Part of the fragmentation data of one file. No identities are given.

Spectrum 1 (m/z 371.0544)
(153.0183 : 100)

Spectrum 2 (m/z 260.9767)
(108.9623 : 100), (178.9526 : 63), (222.9426 : 36)

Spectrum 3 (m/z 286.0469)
(229.0495 : 21), (258.0522 : 100), (259.0555 : 4)

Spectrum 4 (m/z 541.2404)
(229.0494 : 22), (258.0522 : 100), (259.0555 : 4)

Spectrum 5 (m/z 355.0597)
(215.0853 : 100), (299.0700 : 72), (300.0728 : 5)

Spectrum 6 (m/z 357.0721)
(215.0853 : 100), (299.0700 : 72), (300.0728 : 5)

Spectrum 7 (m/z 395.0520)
(215.0853 : 100), (300.0728 : 5)

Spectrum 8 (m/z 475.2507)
(306.0518 : 100)

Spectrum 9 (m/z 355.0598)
(213.0697 : 2), (215.0854 : 100), (216.0889 : 4), (299.0700 : 78)

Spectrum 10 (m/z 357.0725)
(213.0697 : 2), (215.0854 : 100), (216.0889 : 4), (299.0700 : 78)

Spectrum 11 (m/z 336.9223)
(108.9623 : 100), (178.9526 : 63), (222.9426 : 36)

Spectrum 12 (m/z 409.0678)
(215.0854 : 100), (216.0889 : 4), (299.0700 : 78)

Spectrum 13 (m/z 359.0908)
(344.0670 : 100), (345.0709 : 7)

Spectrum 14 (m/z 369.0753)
(239.0852 : 100), (323.0699 : 35)

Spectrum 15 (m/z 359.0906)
(344.0674 : 100), (345.0707 : 8)

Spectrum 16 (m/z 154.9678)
(108.9623 : 100)

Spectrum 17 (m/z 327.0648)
(215.0854 : 100)

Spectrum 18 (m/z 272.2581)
(153.0185 : 18), (242.0573 : 100)

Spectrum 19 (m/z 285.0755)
(153.0184 : 16), (242.0574 : 100), (243.0603 : 4)

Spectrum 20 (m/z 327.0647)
(215.0853 : 100)

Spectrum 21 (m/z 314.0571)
(201.0696 : 11), (202.0778 : 95), (215.0854 : 13), (226.0777 : 50), (230.0726 : 36),
(255.0802 : 16), (257.0595 : 20), (258.0668 : 28), (285.0544 : 43), (314.0573 : 100)

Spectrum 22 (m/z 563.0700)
(202.0778 : 95), (226.0777 : 50), (230.0726 : 36), (255.0802 : 16), (257.0595 : 20),
(258.0668 : 28), (285.0544 : 43), (314.0573 : 100), (329.0805 : 16), (342.0521 : 27)

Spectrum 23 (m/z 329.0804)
(202.0778 : 86), (215.0853 : 13), (226.0777 : 49), (230.0726 : 36), (255.0803 : 16),
(257.0595 : 20), (258.0668 : 28), (285.0544 : 43), (314.0573 : 100), (329.0805 : 16)

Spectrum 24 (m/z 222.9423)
(108.9623 : 100), (178.9527 : 69), (222.9423 : 28)

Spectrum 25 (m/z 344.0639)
(202.0778 : 86), (226.0777 : 49), (230.0726 : 36), (255.0803 : 16), (257.0595 : 20),
(258.0668 : 28), (285.0544 : 43), (314.0573 : 100), (329.0805 : 16), (342.0520 : 26)

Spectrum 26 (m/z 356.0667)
(202.0777 : 86), (226.0778 : 49), (230.0725 : 32), (255.0802 : 15), (257.0595 : 20),
(258.0667 : 28), (285.0544 : 43), (314.0572 : 100), (329.0805 : 16), (342.0521 : 26)

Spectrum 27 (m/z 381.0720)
(202.0777 : 86), (226.0778 : 49), (230.0725 : 32), (255.0802 : 15), (257.0595 : 20),
(258.0667 : 28), (285.0544 : 43), (314.0572 : 100), (329.0805 : 16), (342.0521 : 26)

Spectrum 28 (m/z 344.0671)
(231.0802 : 5), (288.0776 : 7), (315.0649 : 100), (344.0676 : 29)

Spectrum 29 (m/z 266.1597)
(122.9248 : 100)

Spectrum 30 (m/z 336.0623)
(262.0634 : 4), (289.0492 : 84), (318.0518 : 100), (321.0392 : 17)

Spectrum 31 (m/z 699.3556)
(537.3028 : 18), (538.3058 : 2), (699.3553 : 100)

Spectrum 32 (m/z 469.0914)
(454.0679 : 100), (455.0734 : 2)

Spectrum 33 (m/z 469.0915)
(454.0682 : 100), (469.0924 : 1)

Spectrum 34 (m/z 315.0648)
(202.0776 : 100)

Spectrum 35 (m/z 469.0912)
(454.0673 : 100)

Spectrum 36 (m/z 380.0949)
(212.8426 : 100)

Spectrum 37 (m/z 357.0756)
(202.0777 : 100), (230.0724 : 15), (258.0668 : 5), (313.0490 : 49), (342.0522 : 16),
(343.0557 : 1)

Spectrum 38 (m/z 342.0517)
(202.0777 : 100), (230.0723 : 13), (258.0669 : 3), (313.0490 : 53), (342.0519 : 13)

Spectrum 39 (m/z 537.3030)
(537.3032 : 100)

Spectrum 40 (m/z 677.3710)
(677.3710 : 100)

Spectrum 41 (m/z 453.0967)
(438.0727 : 100)

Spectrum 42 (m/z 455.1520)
(455.1511 : 100)

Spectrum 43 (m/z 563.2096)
(563.2093 : 100)

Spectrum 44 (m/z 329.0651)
(299.0546 : 100)

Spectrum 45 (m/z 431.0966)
(299.0546 : 100)

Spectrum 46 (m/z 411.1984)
(212.9859 : 100), (303.0496 : 68)

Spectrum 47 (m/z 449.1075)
(299.0546 : 100), (329.0654 : 28)

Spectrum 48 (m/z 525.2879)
(525.2870 : 100)

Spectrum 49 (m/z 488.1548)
(326.1020 : 100)
